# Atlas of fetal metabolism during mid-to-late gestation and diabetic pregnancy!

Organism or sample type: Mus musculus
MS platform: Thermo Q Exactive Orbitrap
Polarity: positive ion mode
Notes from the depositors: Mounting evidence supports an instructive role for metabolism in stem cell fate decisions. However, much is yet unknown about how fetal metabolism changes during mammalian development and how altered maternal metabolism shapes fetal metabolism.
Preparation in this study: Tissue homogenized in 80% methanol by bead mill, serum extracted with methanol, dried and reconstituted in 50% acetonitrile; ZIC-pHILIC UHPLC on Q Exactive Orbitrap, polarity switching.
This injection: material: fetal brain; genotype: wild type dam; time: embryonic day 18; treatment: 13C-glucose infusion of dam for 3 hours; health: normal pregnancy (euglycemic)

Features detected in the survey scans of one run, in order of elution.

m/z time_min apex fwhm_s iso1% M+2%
118.0746 5.01 5.3e4 44 - -
150.1075 5.01 4.7e4 28 - -
118.1043 5.01 4.3e4 25 - -
218.1126 5.01 4.3e4 51 - -
227.0629 5.01 4.1e4 28 - -
118.0501 5.01 4.1e4 28 - -
150.0100 5.01 3.9e4 22 - -
111.0551 5.01 3.8e4 301 - -
117.9841 5.01 3.5e4 25 - -
201.0860 5.01 2.7e4 25 - -
188.0981 5.01 2.2e4 22 - -
460.1460 5.01 2.1e4 22 - -
257.0729 5.01 1.7e4 19 - -
146.0263 5.01 1.5e4 44 - -
188.0007 5.01 1.5e4 16 - -
159.0909 5.06 7.6e4 28 - -
375.2006 5.06 6.4e4 25 - -
118.0653 5.06 5.9e4 19 - -
191.0542 5.06 5.7e4 28 - -
206.0936 5.06 5.0e4 28 - -
431.1666 5.06 3.6e4 19 - -
100.1121 5.06 3.0e4 64 - -
354.1461 5.06 2.5e4 13 - -
106.0498 5.06 2.4e4 25 - -
406.1795 5.06 1.9e4 48 - -
310.1741 5.06 1.8e4 32 - -
438.1642 5.06 1.5e4 16 - -
144.0801 5.12 1.2e5 28 - -
372.1493 5.12 1.1e5 32 19 -
249.0595 5.12 6.7e4 28 - -
113.9634 5.12 6.4e4 44 - -
170.0592 5.12 5.6e4 25 - -
147.0758 5.12 5.1e4 41 - -
205.0625 5.12 4.9e4 19 - -
443.2264 5.12 3.4e4 22 - -
182.0473 5.12 3.1e4 19 - -
184.0709 5.12 3.0e4 25 - -
130.0642 5.12 2.8e4 25 - -
227.1126 5.12 2.4e4 28 - -
231.1692 5.12 2.3e4 25 - -
